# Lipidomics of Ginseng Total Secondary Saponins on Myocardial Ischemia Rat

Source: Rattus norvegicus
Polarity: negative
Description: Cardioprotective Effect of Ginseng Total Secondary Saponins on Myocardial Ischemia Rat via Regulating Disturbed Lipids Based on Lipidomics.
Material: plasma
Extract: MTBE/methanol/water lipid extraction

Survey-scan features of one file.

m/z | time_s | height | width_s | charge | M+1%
698.418 | 982 | 2.4e3 | 22 | - | -
804.565 | 982 | 2.1e3 | 31 | - | -
884.520 | 984 | 1.7e3 | 19 | 1 | 65
794.549 | 984 | 1.3e3 | 7 | - | -
828.579 | 986 | 3.1e3 | 21 | - | -
923.585 | 986 | 1.9e3 | 21 | - | -
871.553 | 989 | 1.9e3 | 23 | - | -
832.611 | 990 | 2.3e3 | 33 | - | -
895.553 | 990 | 2.2e3 | 9 | - | -
831.663 | 990 | 1.4e3 | 10 | - | -
843.552 | 991 | 2.3e3 | 13 | - | -
904.577 | 992 | 2.5e3 | 31 | - | -
845.676 | 992 | 2.2e3 | 19 | - | -
817.536 | 995 | 1.5e3 | 9 | - | -
857.613 | 995 | 1.1e3 | 8 | - | -
836.567 | 995 | 1.1e3 | 8 | - | -
942.852 | 998 | 2.2e3 | 7 | - | -
601.394 | 999 | 2.7e3 | 25 | - | -
966.665 | 1001 | 1.7e3 | 20 | - | -
717.478 | 1001 | 1.5e3 | 10 | - | -
713.457 | 1002 | 1.7e3 | 12 | - | -
997.858 | 1003 | 2.7e3 | 11 | 1 | 89
610.419 | 1005 | 2.0e3 | 4 | - | -
817.538 | 1006 | 1.4e3 | 8 | - | -
744.424 | 1008 | 1.5e3 | 9 | - | -
884.519 | 1011 | 1.0e3 | 7 | - | -
857.613 | 1012 | 1.5e3 | 15 | - | -
941.640 | 1014 | 2.4e3 | 37 | - | -
717.478 | 1016 | 2.3e3 | 19 | - | -
930.853 | 1017 | 3.3e3 | 12 | 1 | 57
1124.944 | 1019 | 3.9e3 | 10 | - | -
983.878 | 1019 | 2.2e3 | 7 | - | -
698.418 | 1019 | 2.1e3 | 15 | - | -
994.884 | 1021 | 3.4e3 | 9 | 1 | 79
981.842 | 1021 | 2.2e3 | 11 | - | -
418.293 | 1021 | 1.1e3 | 7 | - | -
1097.925 | 1022 | 4.1e3 | 9 | 1 | 67
997.858 | 1023 | 5.1e3 | 10 | 1 | 64
610.420 | 1023 | 1.4e3 | 17 | - | -
980.838 | 1024 | 3.4e3 | 7 | - | -
744.424 | 1024 | 1.7e3 | 19 | - | -
793.536 | 1027 | 1.6e3 | 11 | - | -
855.662 | 1030 | 1.9e3 | 23 | - | -
568.363 | 1030 | 1.4e3 | 8 | - | -
602.388 | 1033 | 2.9e3 | 32 | - | -
828.572 | 1034 | 3.5e3 | 133 | 1 | 44
930.852 | 1035 | 1.8e3 | 13 | - | -
941.639 | 1035 | 1.7e3 | 14 | - | -
845.568 | 1035 | 1.6e3 | 30 | - | -
956.867 | 1037 | 2.3e3 | 12 | - | -
994.884 | 1040 | 4.2e3 | 10 | 1 | 79
816.533 | 1042 | 2.5e3 | 39 | - | -
1111.941 | 1042 | 1.8e3 | 8 | - | -
821.568 | 1042 | 1.6e3 | 14 | - | -
850.497 | 1042 | 8.4e2 | 8 | - | -
830.564 | 1045 | 2.6e3 | 25 | - | -
857.614 | 1047 | 1.2e3 | 26 | - | -
922.582 | 1048 | 2.1e3 | 32 | - | -
855.581 | 1049 | 1.4e3 | 13 | - | -
820.565 | 1049 | 1.2e3 | 5 | - | -
740.472 | 1050 | 1.5e3 | 10 | - | -
966.664 | 1050 | 1.5e3 | 11 | - | -
418.294 | 1051 | 1.2e3 | 5 | - | -
856.596 | 1052 | 1.8e3 | 47 | - | -
744.424 | 1056 | 1.8e3 | 10 | - | -
879.597 | 1057 | 1.8e3 | 21 | - | -
855.663 | 1058 | 1.8e3 | 28 | - | -
713.455 | 1058 | 1.7e3 | 20 | - | -
932.868 | 1060 | 6.0e3 | 11 | 1 | 79
829.582 | 1060 | 1.8e3 | 35 | - | -
820.566 | 1060 | 1.7e3 | 31 | - | -
966.663 | 1060 | 1.5e3 | 15 | - | -
819.552 | 1062 | 2.0e3 | 15 | - | -
791.492 | 1062 | 1.9e3 | 8 | - | -
736.481 | 1062 | 1.8e3 | 13 | - | -
568.363 | 1065 | 1.6e3 | 24 | - | -
856.596 | 1066 | 1.4e3 | 9 | - | -
1125.957 | 1068 | 4.2e3 | 9 | 1 | 53
678.502 | 1070 | 1.8e3 | 10 | - | -
826.535 | 1070 | 1.4e3 | 20 | - | -
821.568 | 1071 | 1.1e3 | 5 | - | -
713.454 | 1075 | 1.5e3 | 26 | - | -
791.491 | 1078 | 2.2e3 | 23 | - | -
932.868 | 1081 | 2.6e3 | 9 | 1 | 81
698.419 | 1081 | 1.7e3 | 28 | - | -
843.552 | 1081 | 1.3e3 | 10 | - | -
790.584 | 1081 | 8.9e2 | 5 | - | -
832.611 | 1083 | 1.8e3 | 24 | - | -
413.279 | 1083 | 1.7e3 | 45 | - | -
855.581 | 1085 | 1.7e3 | 31 | - | -
941.640 | 1086 | 1.8e3 | 13 | - | -
966.662 | 1089 | 2.1e3 | 10 | - | -
713.501 | 1093 | 9.8e2 | 10 | - | -
816.533 | 1094 | 1.7e3 | 20 | - | -
713.459 | 1096 | 1.7e3 | 8 | - | -
748.571 | 1098 | 1.7e3 | 16 | - | -
855.662 | 1100 | 2.1e3 | 5 | - | -
804.564 | 1100 | 1.7e3 | 32 | - | -
568.363 | 1103 | 1.4e3 | 13 | - | -
791.492 | 1104 | 1.4e3 | 15 | - | -
610.419 | 1106 | 1.4e3 | 8 | - | -
830.563 | 1107 | 2.4e3 | 30 | - | -
886.555 | 1107 | 2.2e3 | 25 | - | -
941.640 | 1107 | 1.8e3 | 13 | - | -
829.582 | 1107 | 1.4e3 | 17 | - | -
879.597 | 1108 | 1.6e3 | 19 | - | -
793.535 | 1110 | 1.2e3 | 10 | - | -
713.443 | 1110 | 9.7e2 | 15 | - | -
713.458 | 1112 | 2.2e3 | 7 | - | -
819.552 | 1113 | 2.5e3 | 26 | - | -
740.476 | 1117 | 1.6e3 | 26 | - | -
717.478 | 1118 | 2.3e3 | 26 | - | -
855.660 | 1118 | 1.2e3 | 13 | - | -
844.565 | 1119 | 2.1e3 | 26 | - | -
856.597 | 1119 | 1.8e3 | 17 | - | -
845.677 | 1119 | 1.1e3 | 8 | - | -
832.611 | 1121 | 1.0e3 | 8 | - | -
713.264 | 1121 | 9.1e2 | 10 | - | -
568.363 | 1122 | 2.0e3 | 23 | - | -
602.388 | 1122 | 1.8e3 | 7 | - | -
884.519 | 1122 | 1.3e3 | 20 | - | -
855.581 | 1123 | 1.8e3 | 13 | - | -
610.420 | 1124 | 1.5e3 | 14 | - | -
826.535 | 1124 | 1.3e3 | 12 | - | -
742.539 | 1125 | 8.4e2 | 10 | - | -
820.566 | 1129 | 1.8e3 | 12 | - | -
844.565 | 1130 | 2.1e3 | 10 | - | -
713.458 | 1131 | 1.8e3 | 17 | - | -
836.565 | 1133 | 9.9e2 | 8 | - | -
713.456 | 1135 | 1.4e3 | 5 | - | -
826.536 | 1135 | 1.3e3 | 10 | - | -
829.582 | 1135 | 1.2e3 | 21 | - | -
713.456 | 1140 | 1.5e3 | 13 | - | -
856.612 | 1141 | 2.3e3 | 13 | - | -
713.436 | 1141 | 7.4e2 | 10 | - | -
855.661 | 1142 | 1.6e3 | 34 | - | -
871.555 | 1143 | 9.7e2 | 8 | - | -
791.492 | 1144 | 2.5e3 | 4 | - | -
816.534 | 1145 | 2.0e3 | 32 | - | -
904.575 | 1146 | 2.8e3 | 15 | - | -
628.413 | 1147 | 1.5e3 | 12 | - | -
713.439 | 1147 | 1.1e3 | 7 | - | -
725.510 | 1148 | 2.2e3 | 15 | - | -
804.564 | 1148 | 1.5e3 | 22 | - | -
678.502 | 1148 | 1.3e3 | 13 | - | -
831.662 | 1153 | 1.5e3 | 10 | - | -
836.568 | 1153 | 1.2e3 | 10 | - | -
856.596 | 1156 | 1.4e3 | 15 | - | -
844.565 | 1160 | 1.8e3 | 28 | - | -
602.388 | 1162 | 3.0e3 | 36 | - | -
601.394 | 1162 | 2.8e3 | 13 | - | -
736.481 | 1162 | 1.7e3 | 36 | - | -
713.503 | 1162 | 8.3e2 | 5 | - | -
805.411 | 1165 | 2.4e3 | 11 | - | -
898.580 | 1165 | 1.6e3 | 7 | - | -
713.456 | 1167 | 1.3e3 | 4 | - | -
713.440 | 1167 | 1.0e3 | 10 | - | -
742.500 | 1168 | 3.6e3 | 12 | - | -
804.564 | 1169 | 1.5e3 | 12 | - | -
678.502 | 1170 | 1.9e3 | 11 | - | -
922.582 | 1170 | 1.4e3 | 8 | - | -
748.570 | 1170 | 1.2e3 | 21 | - | -
713.458 | 1172 | 2.0e3 | 5 | - | -
698.418 | 1172 | 1.7e3 | 10 | - | -
855.662 | 1172 | 1.5e3 | 9 | - | -
857.613 | 1175 | 1.1e3 | 11 | - | -
966.663 | 1176 | 1.4e3 | 20 | - | -
819.552 | 1179 | 2.1e3 | 19 | - | -
740.475 | 1179 | 1.1e3 | 13 | - | -
852.578 | 1181 | 2.7e3 | 10 | - | -
717.477 | 1185 | 2.2e3 | 16 | - | -
844.565 | 1185 | 1.4e3 | 11 | - | -
713.440 | 1185 | 7.8e2 | 10 | - | -
836.567 | 1188 | 8.5e2 | 9 | - | -
922.583 | 1192 | 2.4e3 | 10 | - | -
816.532 | 1192 | 1.5e3 | 17 | - | -
845.568 | 1194 | 1.8e3 | 21 | - | -
886.555 | 1195 | 1.9e3 | 33 | - | -
678.502 | 1195 | 1.2e3 | 13 | - | -
713.453 | 1202 | 1.1e3 | 15 | - | -
857.614 | 1203 | 1.6e3 | 16 | - | -
855.660 | 1203 | 1.2e3 | 14 | - | -
713.456 | 1206 | 2.1e3 | 12 | - | -
804.564 | 1206 | 1.3e3 | 19 | - | -
826.534 | 1207 | 1.2e3 | 5 | - | -
725.510 | 1209 | 2.5e3 | 22 | - | -
844.565 | 1209 | 2.3e3 | 4 | - | -
871.553 | 1209 | 1.5e3 | 14 | - | -
791.491 | 1211 | 2.2e3 | 34 | - | -
856.612 | 1211 | 1.8e3 | 17 | - | -
819.551 | 1212 | 1.5e3 | 15 | - | -
886.556 | 1214 | 1.7e3 | 12 | - | -
855.661 | 1218 | 1.9e3 | 22 | - | -
898.581 | 1219 | 2.2e3 | 8 | - | -
568.363 | 1223 | 1.5e3 | 5 | - | -
850.490 | 1223 | 9.2e2 | 11 | - | -
828.580 | 1226 | 2.5e3 | 13 | - | -
941.640 | 1227 | 2.6e3 | 58 | - | -
844.565 | 1228 | 2.6e3 | 15 | - | -
832.611 | 1228 | 8.9e2 | 4 | - | -
